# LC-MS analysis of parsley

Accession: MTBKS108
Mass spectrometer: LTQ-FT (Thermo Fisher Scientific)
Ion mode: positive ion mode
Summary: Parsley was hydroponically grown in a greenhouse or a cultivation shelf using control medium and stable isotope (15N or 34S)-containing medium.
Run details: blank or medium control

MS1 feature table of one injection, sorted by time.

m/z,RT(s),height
1105.0818,4813,5.5e3
552.5546,4813,5.4e3
512.2727,4813,5.4e3
581.6498,4813,5.4e3
850.0730,4813,5.0e3
332.2795,4817,9.8e3
736.7250,4817,5.0e3
736.7094,4822,6.4e3
1105.0498,4822,5.5e3
480.4706,4824,6.8e3
581.6367,4826,5.1e3
581.6184,4831,1.0e4
378.2122,4831,5.3e3
552.5383,4831,5.2e3
526.2276,4833,9.4e3
650.0417,4833,8.9e3
690.6668,4833,5.9e3
382.2951,4835,5.0e3
581.6284,4837,9.0e3
526.2335,4837,7.9e3
650.0516,4837,7.2e3
613.9385,4837,5.7e3
376.3056,4839,8.3e3
430.3890,4842,5.6e3
581.6065,4844,1.1e4
650.0283,4844,9.7e3
480.4602,4844,8.4e3
613.9173,4844,6.9e3
736.6951,4844,6.9e3
690.6535,4844,6.0e3
442.0231,4844,5.5e3
552.5279,4844,5.2e3
324.2070,4848,9.1e3
581.5986,4855,1.1e4
650.0158,4855,9.7e3
690.6401,4855,6.2e3
329.2870,4855,5.4e3
345.2819,4859,8.5e3
581.6200,4859,7.9e3
650.0451,4859,7.6e3
613.9327,4859,5.9e3
392.2876,4859,5.2e3
253.0859,4859,4.9e3
526.2043,4866,1.0e4
480.4486,4866,7.7e3
736.6760,4866,6.6e3
552.5138,4866,5.6e3
442.0133,4866,5.0e3
581.5845,4868,1.0e4
359.2612,4868,9.2e3
526.1963,4868,9.2e3
480.4410,4868,7.0e3
552.5050,4868,5.6e3
650.0033,4870,9.1e3
613.8938,4870,6.7e3
690.6267,4870,6.6e3
1381.2300,4870,6.2e3
1104.9868,4870,5.2e3
442.0067,4870,4.7e3
526.2229,4872,6.5e3
526.2299,4872,6.1e3
581.6183,4872,5.7e3
736.6654,4875,6.8e3
1381.2054,4875,5.9e3
436.2541,4875,4.8e3
736.6987,4881,5.0e3
650.0168,4883,9.0e3
526.2044,4883,8.2e3
613.9044,4883,6.9e3
690.6379,4883,5.3e3
329.2869,4886,4.7e3
540.4260,4890,8.5e3
324.2070,4890,8.5e3
526.2129,4892,1.0e4
736.6816,4892,6.5e3
690.6504,4892,5.0e3
581.6132,4897,9.6e3
650.0373,4897,8.6e3
613.9248,4897,6.7e3
526.2208,4899,9.8e3
324.2070,4899,9.5e3
613.9172,4899,7.6e3
480.4633,4899,7.6e3
736.7026,4899,7.1e3
581.5918,4901,1.0e4
552.5120,4901,5.6e3
253.0858,4901,4.7e3
690.6375,4903,5.5e3
526.1844,4908,8.1e3
253.0858,4908,6.0e3
690.6135,4908,5.2e3
409.3424,4910,7.8e3
581.5696,4912,8.5e3
329.2870,4912,5.4e3
581.5842,4914,1.1e4
480.4424,4914,7.8e3
613.8943,4914,7.4e3
690.6291,4914,7.0e3
581.6039,4919,9.4e3
613.9139,4919,6.2e3
1381.2513,4919,6.1e3
736.6932,4919,5.9e3
581.6173,4923,1.1e4
526.2264,4923,9.6e3
650.0407,4923,9.5e3
613.9313,4923,6.9e3
442.0322,4923,4.9e3
480.4660,4927,6.8e3
400.3785,4932,7.4e3
650.0125,4934,7.9e3
359.2611,4934,6.6e3
480.4460,4934,6.6e3
1381.2198,4934,5.9e3
736.6760,4934,5.3e3
1104.9827,4934,5.0e3
690.6355,4934,5.0e3
581.5912,4936,9.0e3
613.9022,4936,6.0e3
690.6495,4941,5.8e3
581.5815,4945,7.9e3
526.1939,4945,7.5e3
480.4404,4945,6.3e3
613.8929,4945,4.9e3
650.0244,4947,8.8e3
1105.0151,4947,5.4e3
736.7007,4949,6.5e3
644.5909,4949,5.1e3
480.4714,4952,4.9e3
552.5147,4954,5.4e3
552.5310,4958,6.9e3
1004.5759,4958,4.9e3
581.6244,4960,9.8e3
480.4747,4960,7.2e3
613.9354,4960,6.9e3
1105.0282,4963,5.3e3
480.4600,4965,8.2e3
690.6587,4965,7.2e3
613.9179,4965,7.1e3
392.2280,4967,4.7e3
650.0135,4971,9.8e3
613.9033,4971,7.2e3
1104.9936,4971,4.9e3
581.5967,4974,1.1e4
526.2062,4974,9.7e3
736.6836,4974,7.4e3
690.6409,4974,6.6e3
526.2120,4976,1.1e4
442.0167,4976,5.5e3
526.2288,4980,7.3e3
581.5805,4985,6.7e3
328.2743,4985,4.8e3
392.2876,4987,4.8e3
436.2541,4991,5.1e3
581.6243,4993,9.3e3
526.2339,4993,9.0e3
650.0475,4993,8.5e3
613.9355,4993,6.8e3
329.2870,4993,6.5e3
480.4742,4993,6.2e3
736.7185,4993,6.1e3
552.5443,4993,5.5e3
328.2746,4998,5.1e3
581.6112,5000,1.1e4
480.4670,5000,6.2e3
329.2870,5000,6.0e3
650.0380,5004,8.3e3
526.2247,5004,8.1e3
690.6667,5004,6.0e3
650.0498,5007,5.3e3
1381.2495,5009,6.7e3
650.0276,5011,1.0e4
526.2159,5011,9.9e3
480.4577,5011,8.7e3
354.3186,5011,7.8e3
613.9227,5011,7.8e3
690.6540,5011,6.8e3
328.2746,5011,5.4e3
359.2613,5013,4.8e3
736.6983,5018,5.7e3
736.6639,5018,5.6e3
650.0000,5020,7.9e3
613.8911,5020,6.4e3
480.4371,5020,6.3e3
690.6239,5020,5.0e3
480.4441,5027,5.4e3
381.2432,5029,8.3e3
490.2648,5029,6.5e3
1105.0175,5029,5.6e3
359.2613,5031,6.8e3
442.0232,5033,5.0e3
581.5816,5035,9.3e3
526.1933,5035,8.8e3
480.4389,5035,6.1e3
526.1828,5038,5.2e3
581.6084,5042,8.1e3
526.2053,5049,1.1e4
480.4484,5049,8.0e3
850.0125,5049,5.3e3
442.0104,5049,5.2e3
526.2233,5051,1.1e4
480.4669,5051,8.2e3
690.6565,5051,7.2e3
1381.2777,5051,6.8e3
378.2123,5051,6.1e3
850.0377,5051,5.5e3
650.0363,5053,1.0e4
613.9232,5053,7.7e3
736.7028,5053,7.5e3
552.5346,5053,6.3e3
442.0293,5053,5.4e3
736.6776,5055,7.6e3
690.6386,5055,6.8e3
329.2870,5055,6.4e3
581.5919,5057,1.1e4
650.0127,5057,1.0e4
613.9018,5057,7.9e3
552.5143,5057,6.5e3
581.5741,5062,9.0e3
480.4339,5062,6.6e3
613.8826,5062,6.2e3
392.2877,5062,5.6e3
343.2663,5064,1.0e4
526.1861,5064,7.7e3
468.4412,5064,7.6e3
324.2070,5066,8.1e3
613.8942,5066,5.0e3
1381.2691,5071,6.3e3
581.6212,5071,6.3e3
1105.0331,5071,5.8e3
581.5974,5075,9.9e3
526.2134,5075,7.8e3
613.9120,5075,5.8e3
690.6483,5075,5.6e3
328.2743,5075,5.5e3
526.2054,5084,9.0e3
650.0154,5084,8.2e3
1381.2416,5084,6.2e3
736.6871,5084,6.0e3
552.5218,5084,4.9e3
758.5698,5086,8.0e3
581.6035,5086,7.5e3
343.2663,5088,1.1e4
581.6335,5088,7.1e3
480.4591,5088,5.8e3
329.2870,5090,7.1e3
650.0427,5093,8.3e3
526.2379,5093,5.5e3
613.9325,5095,5.7e3
552.5382,5095,5.1e3
480.4714,5097,5.2e3
442.0255,5097,4.9e3
581.6118,5099,1.1e4
650.0338,5099,9.7e3
526.2217,5099,9.4e3
480.4646,5099,7.0e3
552.5311,5099,6.1e3
690.6609,5099,5.8e3
581.6396,5101,8.8e3
526.2451,5101,7.8e3
650.0624,5101,7.5e3
480.4852,5101,6.3e3
736.7319,5101,5.5e3
552.5537,5101,5.0e3
1381.2781,5104,7.1e3
359.2611,5104,5.6e3
581.6228,5106,7.9e3
650.0529,5106,5.7e3
471.2462,5112,7.2e3
650.0164,5115,1.1e4
512.2729,5115,9.6e3
613.9046,5115,7.8e3
736.6825,5115,7.7e3
690.6410,5115,7.0e3
328.2747,5115,5.2e3
376.2877,5117,9.6e3
480.4461,5121,8.1e3
552.5096,5121,5.9e3
526.2014,5123,9.1e3
736.6691,5123,6.4e3
690.6287,5123,5.7e3
376.2878,5128,9.8e3
649.9888,5128,6.4e3
480.4297,5128,5.6e3
581.5695,5130,7.4e3
526.1842,5130,6.5e3
581.5785,5132,1.1e4
649.9994,5132,1.1e4
526.1919,5132,1.1e4
613.8855,5132,8.2e3
480.4374,5132,7.7e3
736.6611,5132,7.4e3
1381.1901,5132,7.4e3
690.6151,5132,6.8e3
552.5010,5132,6.1e3
442.0025,5132,5.2e3
354.3186,5134,8.9e3
581.5847,5141,8.0e3
329.2871,5143,7.5e3
581.6070,5145,6.6e3
359.2613,5145,4.8e3
526.2133,5148,1.1e4
581.6007,5148,1.1e4
650.0207,5148,1.0e4
613.9071,5148,7.9e3
480.4567,5148,7.9e3
1381.2404,5148,7.2e3
442.0185,5148,4.8e3
279.1592,5152,5.1e3
581.5730,5154,1.1e4
526.1840,5154,1.1e4
649.9904,5154,1.1e4
480.4304,5154,8.5e3
736.6513,5154,7.1e3
441.9982,5154,5.5e3
581.5841,5159,1.1e4
480.4424,5159,7.2e3
279.1591,5161,5.4e3
442.0126,5161,4.8e3
526.1965,5163,1.0e4
736.6718,5163,7.3e3
613.8962,5163,7.2e3
690.6271,5163,6.8e3
423.3580,5163,6.2e3
442.0057,5163,4.8e3
581.5922,5165,1.1e4
526.2049,5165,1.1e4
480.4496,5165,7.1e3
552.5155,5167,5.9e3
328.2747,5167,5.9e3
1104.9999,5167,5.7e3
850.0002,5167,5.4e3
324.2070,5170,8.4e3
480.4338,5170,7.4e3
613.8857,5170,7.3e3
736.6570,5170,7.2e3
690.6172,5170,6.7e3
552.4950,5170,5.7e3
423.3581,5176,6.3e3
581.6073,5178,1.1e4
613.9180,5178,8.1e3
690.6580,5178,7.0e3
736.6977,5178,6.4e3
1105.0271,5178,6.2e3
850.0317,5178,4.9e3
526.2269,5178,4.9e3
526.2162,5181,9.6e3
1381.2680,5181,6.6e3
343.2663,5183,1.0e4
581.6327,5183,7.2e3
650.0595,5183,6.0e3
480.4706,5185,5.9e3
650.0335,5187,9.3e3
613.9205,5187,7.5e3
650.0466,5189,1.1e4
381.2433,5189,5.2e3
338.3417,5196,6.6e3
526.1882,5198,1.1e4
480.4346,5198,7.3e3
552.4982,5198,5.9e3
441.9984,5198,5.2e3
581.5747,5200,1.1e4
649.9948,5200,1.0e4
849.9866,5200,5.2e3
276.1594,5203,6.2e3
328.2747,5203,5.7e3
291.1954,5205,7.8e3
649.9799,5205,4.9e3
325.2010,5205,4.7e3
581.5970,5209,1.1e4
650.0182,5209,1.0e4
526.2076,5209,9.6e3
613.9050,5209,7.9e3
480.4507,5209,7.1e3
552.5165,5209,5.3e3
736.6829,5211,6.6e3
526.2181,5211,5.0e3
650.0012,5216,9.5e3
736.6606,5216,6.6e3
690.6244,5216,6.4e3
328.2747,5218,5.7e3
1104.9856,5218,5.5e3
392.2877,5220,5.1e3
581.5864,5222,1.1e4
526.1987,5222,1.1e4
650.0082,5222,9.9e3
613.8961,5222,7.7e3
480.4425,5222,7.2e3
552.5080,5222,5.7e3
613.8784,5227,7.8e3
480.4289,5227,6.9e3
649.9867,5230,1.1e4
526.1829,5230,1.0e4
736.6482,5230,7.6e3
552.4911,5230,5.4e3
480.4199,5230,5.0e3
649.9728,5230,5.0e3
581.5640,5232,8.0e3
526.1714,5232,7.0e3
581.5546,5232,6.7e3
834.5402,5232,5.5e3
